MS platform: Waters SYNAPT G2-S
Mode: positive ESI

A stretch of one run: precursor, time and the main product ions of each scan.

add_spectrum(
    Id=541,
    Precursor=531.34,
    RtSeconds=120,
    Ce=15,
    ions=[(55.01, 101), (87.02, 112), (89.00, 133), (104.99, 172), (115.01, 376), (143.00, 1000), (329.18, 191), (515.35, 151), (516.35, 80), (531.34, 77)]
)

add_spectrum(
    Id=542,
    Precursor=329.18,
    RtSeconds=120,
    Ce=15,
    ions=[(91.05, 712), (112.59, 690), (117.06, 536), (119.07, 964), (166.60, 548), (201.10, 607), (208.63, 524), (239.61, 607), (240.24, 1000), (286.70, 524)]
)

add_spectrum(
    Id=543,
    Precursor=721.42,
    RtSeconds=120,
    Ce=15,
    ions=[(80.77, 262), (219.15, 72), (321.13, 88), (384.19, 68), (439.14, 75), (484.69, 72), (495.21, 117), (496.22, 103), (510.22, 86), (721.42, 1000)]
)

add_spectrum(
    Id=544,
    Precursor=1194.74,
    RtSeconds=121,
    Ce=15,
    ions=[(495.21, 44), (531.34, 49), (551.26, 84), (607.32, 188), (608.32, 90), (663.37, 1000), (664.37, 417), (665.38, 100)]
)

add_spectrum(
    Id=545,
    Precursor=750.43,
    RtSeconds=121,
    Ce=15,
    ions=[(495.20, 333), (495.21, 1000), (496.21, 660), (551.26, 375), (551.28, 333), (607.32, 524), (608.32, 431), (663.37, 815), (664.37, 445), (750.43, 883)]
)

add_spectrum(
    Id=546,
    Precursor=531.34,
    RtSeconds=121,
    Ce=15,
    ions=[(55.01, 130), (89.00, 199), (104.99, 312), (115.01, 303), (143.00, 1000), (329.18, 135), (345.17, 122), (515.35, 208), (516.36, 107), (531.35, 135)]
)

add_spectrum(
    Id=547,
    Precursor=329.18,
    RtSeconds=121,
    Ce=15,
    ions=[(91.04, 284), (117.06, 263), (119.07, 1000), (154.14, 116), (162.04, 226), (212.21, 337), (215.00, 116), (240.24, 546), (241.24, 184), (268.24, 305)]
)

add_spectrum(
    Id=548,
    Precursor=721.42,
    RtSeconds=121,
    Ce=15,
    ions=[(61.49, 122), (209.15, 192), (421.27, 115), (495.20, 301), (559.28, 180), (609.32, 215), (640.01, 276), (663.37, 176), (721.41, 1000), (721.46, 169)]
)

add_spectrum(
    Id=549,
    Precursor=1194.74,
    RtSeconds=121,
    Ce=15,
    ions=[(531.35, 77), (532.35, 44), (551.26, 67), (607.32, 164), (608.32, 52), (663.37, 1000), (664.38, 378), (665.38, 115), (680.40, 48)]
)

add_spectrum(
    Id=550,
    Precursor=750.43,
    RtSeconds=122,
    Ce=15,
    ions=[(235.04, 247), (439.15, 388), (495.21, 946), (551.26, 1000), (607.32, 542), (608.32, 542), (663.37, 342), (663.38, 392), (664.37, 710), (750.43, 504)]
)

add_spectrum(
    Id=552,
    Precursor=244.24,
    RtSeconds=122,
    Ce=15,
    ions=[(51.86, 164), (59.74, 134), (100.11, 184), (101.32, 155), (133.19, 198), (172.15, 137), (181.28, 148), (183.47, 159), (230.78, 209), (244.24, 1000)]
)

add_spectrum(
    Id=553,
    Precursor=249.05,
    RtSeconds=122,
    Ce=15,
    ions=[(71.99, 500), (88.37, 676), (132.06, 500), (137.01, 500), (137.37, 595), (217.88, 446), (222.95, 541), (232.09, 459), (232.70, 446), (249.05, 1000)]
)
